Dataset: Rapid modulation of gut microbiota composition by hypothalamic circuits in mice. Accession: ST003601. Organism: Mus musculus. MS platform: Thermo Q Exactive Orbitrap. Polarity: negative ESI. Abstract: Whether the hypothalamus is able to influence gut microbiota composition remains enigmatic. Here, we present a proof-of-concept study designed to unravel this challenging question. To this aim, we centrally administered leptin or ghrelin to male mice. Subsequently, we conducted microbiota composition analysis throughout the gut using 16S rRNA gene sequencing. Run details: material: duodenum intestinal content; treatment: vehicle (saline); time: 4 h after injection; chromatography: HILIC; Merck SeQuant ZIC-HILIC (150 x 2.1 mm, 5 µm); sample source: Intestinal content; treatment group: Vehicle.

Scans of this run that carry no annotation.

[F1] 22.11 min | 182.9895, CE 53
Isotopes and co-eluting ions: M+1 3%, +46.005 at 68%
dominant (> 30 %): 68.996
intermediate (5–30 %): 112.987

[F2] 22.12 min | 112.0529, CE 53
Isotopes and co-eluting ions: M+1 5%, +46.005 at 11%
dominant (> 30 %): 112.053
intermediate (5–30 %): 81.860,85.530,91.991

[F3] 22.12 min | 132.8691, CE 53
dominant (> 30 %): 68.996,132.869
intermediate (5–30 %): 64.069,71.014,91.992,115.005

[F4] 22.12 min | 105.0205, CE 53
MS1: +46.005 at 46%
dominant (> 30 %): 59.014
intermediate (5–30 %): 51.230,51.325,55.825,67.603,91.798

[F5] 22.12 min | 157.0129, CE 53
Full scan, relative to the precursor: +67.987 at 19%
dominant (> 30 %): 77.026,89.025,91.989,91.994

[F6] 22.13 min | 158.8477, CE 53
dominant (> 30 %): 70.385,104.284,140.586,146.809,158.848

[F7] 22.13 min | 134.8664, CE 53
dominant (> 30 %): 65.015,89.025,92.026,134.867
intermediate (5–30 %): 54.069,91.992,117.009,130.138

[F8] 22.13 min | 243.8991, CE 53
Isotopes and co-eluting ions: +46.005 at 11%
dominant (> 30 %): 61.988
intermediate (5–30 %): 61.091,91.990,102.932,234.153

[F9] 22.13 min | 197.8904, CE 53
dominant (> 30 %): 61.988
intermediate (5–30 %): 55.907,91.992,141.913
minor (≤ 5 %): 50.900

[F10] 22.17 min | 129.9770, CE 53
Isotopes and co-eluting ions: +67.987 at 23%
dominant (> 30 %): 61.988
minor (≤ 5 %): 51.082,61.019,67.996,91.990,110.113

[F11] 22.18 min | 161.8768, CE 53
dominant (> 30 %): 143.866,161.877
intermediate (5–30 %): 61.988,76.988,135.963,146.113

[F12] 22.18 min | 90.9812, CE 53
dominant (> 30 %): 52.119,62.307,85.934

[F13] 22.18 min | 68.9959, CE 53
dominant (> 30 %): 51.365

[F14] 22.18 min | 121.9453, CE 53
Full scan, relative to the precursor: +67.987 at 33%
dominant (> 30 %): 61.988
intermediate (5–30 %): 58.974,91.911,94.031

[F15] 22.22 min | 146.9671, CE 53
dominant (> 30 %): 61.988

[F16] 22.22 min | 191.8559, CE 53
dominant (> 30 %): 61.988,145.863,163.874
minor (≤ 5 %): 71.023

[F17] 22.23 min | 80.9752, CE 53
dominant (> 30 %): 56.298,67.748,72.994

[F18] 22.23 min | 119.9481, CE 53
dominant (> 30 %): 61.988
minor (≤ 5 %): 72.591,77.825,81.283,96.102,96.652,103.048,106.807,111.495

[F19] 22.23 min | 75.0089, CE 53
dominant (> 30 %): 75.009
intermediate (5–30 %): 72.993,73.036

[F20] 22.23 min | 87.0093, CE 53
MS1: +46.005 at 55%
dominant (> 30 %): 53.323,54.082,54.177,57.533,62.370

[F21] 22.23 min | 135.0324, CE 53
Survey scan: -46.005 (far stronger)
dominant (> 30 %): 65.015,89.026,92.026,135.032
intermediate (5–30 %): 56.895,60.908,66.010,67.894,91.991

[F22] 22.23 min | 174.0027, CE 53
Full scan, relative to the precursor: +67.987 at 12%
dominant (> 30 %): 61.988
intermediate (5–30 %): 92.270,146.877
minor (≤ 5 %): 58.815

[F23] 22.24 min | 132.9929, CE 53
dominant (> 30 %): 68.996
intermediate (5–30 %): 69.964,71.014,78.982,91.992

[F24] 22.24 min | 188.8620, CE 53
dominant (> 30 %): 61.988,142.870
intermediate (5–30 %): 62.985,91.990,121.953,124.893,138.863,143.830,144.962,160.880

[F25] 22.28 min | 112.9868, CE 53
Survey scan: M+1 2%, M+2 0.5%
dominant (> 30 %): 68.996
minor (≤ 5 %): 112.987

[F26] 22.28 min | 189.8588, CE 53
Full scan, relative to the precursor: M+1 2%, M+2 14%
dominant (> 30 %): 61.988,143.867,161.877
intermediate (5–30 %): 189.859

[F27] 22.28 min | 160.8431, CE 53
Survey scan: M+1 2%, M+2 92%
dominant (> 30 %): 160.843
minor (≤ 5 %): 54.964,84.094,91.991

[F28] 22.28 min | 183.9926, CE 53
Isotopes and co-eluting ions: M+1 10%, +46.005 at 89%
dominant (> 30 %): 68.996,69.999
intermediate (5–30 %): 57.976,113.990,178.169

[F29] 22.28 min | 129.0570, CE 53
dominant (> 30 %): 84.944
intermediate (5–30 %): 53.152,54.272,56.884,91.988,91.993,115.592

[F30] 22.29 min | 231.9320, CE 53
dominant (> 30 %): 61.988
intermediate (5–30 %): 61.754,63.160,78.453,86.550,99.043,199.334
